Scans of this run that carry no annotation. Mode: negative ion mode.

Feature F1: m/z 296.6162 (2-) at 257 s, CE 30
298.117 100
298.616 23
96.960 9
498.274 8
496.273 4
98.956 4

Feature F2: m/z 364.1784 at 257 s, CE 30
364.178 100
124.007 1
285.040 1

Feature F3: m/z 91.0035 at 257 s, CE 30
44.998 100

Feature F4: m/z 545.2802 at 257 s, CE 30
545.277 100
96.960 1
297.118 1
515.270 1

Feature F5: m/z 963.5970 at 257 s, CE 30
498.287 100
499.290 5

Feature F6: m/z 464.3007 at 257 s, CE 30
464.300 100
74.025 7

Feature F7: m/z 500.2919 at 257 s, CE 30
500.290 100
297.118 20
465.305 1

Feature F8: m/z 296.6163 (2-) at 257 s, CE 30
298.117 100
296.616 62
96.960 30
497.275 27
496.274 10
498.277 7
298.617 6

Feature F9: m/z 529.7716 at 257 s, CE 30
297.118 100
96.960 6

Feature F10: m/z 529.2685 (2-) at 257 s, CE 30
296.616 100
297.118 24

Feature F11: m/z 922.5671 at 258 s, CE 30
514.283 100
498.288 19
515.286 7

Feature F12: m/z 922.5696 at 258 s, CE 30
514.283 100
498.288 15
515.285 7

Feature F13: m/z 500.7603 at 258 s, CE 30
297.118 100

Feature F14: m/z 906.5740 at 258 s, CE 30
498.288 100
499.291 6
497.275 6
496.272 5

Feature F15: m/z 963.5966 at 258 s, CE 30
498.288 100
499.291 52

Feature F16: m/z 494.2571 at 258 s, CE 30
494.256 100
54.918 4
54.915 1

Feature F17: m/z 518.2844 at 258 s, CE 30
518.286 100
57.589 3

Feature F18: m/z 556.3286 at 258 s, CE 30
556.329 100
137.024 1

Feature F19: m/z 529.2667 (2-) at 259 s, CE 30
296.616 100
297.118 29
297.617 5

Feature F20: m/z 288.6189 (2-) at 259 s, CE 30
288.618 100
96.960 2
480.278 2
479.268 1

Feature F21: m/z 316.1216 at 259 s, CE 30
316.122 100
120.012 3
124.007 1
79.957 1
80.965 1

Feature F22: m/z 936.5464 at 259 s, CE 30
514.283 100
515.286 8

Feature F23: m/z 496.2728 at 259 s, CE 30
496.272 100
496.081 1
496.463 1
496.421 1
496.119 1

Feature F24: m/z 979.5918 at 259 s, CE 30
514.283 100
515.286 20
516.284 10

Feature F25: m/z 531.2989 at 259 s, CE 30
531.297 100
59.034 4
298.117 2
297.118 1
59.030 1

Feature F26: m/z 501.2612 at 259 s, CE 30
297.118 100

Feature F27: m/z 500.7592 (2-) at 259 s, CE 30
296.616 100
297.118 28

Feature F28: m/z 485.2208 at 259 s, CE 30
485.220 100
439.269 6
53.914 5
53.921 3
96.960 2
53.911 1
53.917 1
98.956 1

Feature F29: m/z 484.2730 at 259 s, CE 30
484.273 100
96.960 2
439.268 1

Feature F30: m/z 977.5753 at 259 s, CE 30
514.282 100

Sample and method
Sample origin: Mus musculus
Mass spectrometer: Thermo Orbitrap Exploris 120
Sample: time: 8 weeks; material: ileal contents; strain: C57BL/6J; dose: 0 mg/kg; treatment: saline control (gavage); extract: 80% methanol-water
Dataset: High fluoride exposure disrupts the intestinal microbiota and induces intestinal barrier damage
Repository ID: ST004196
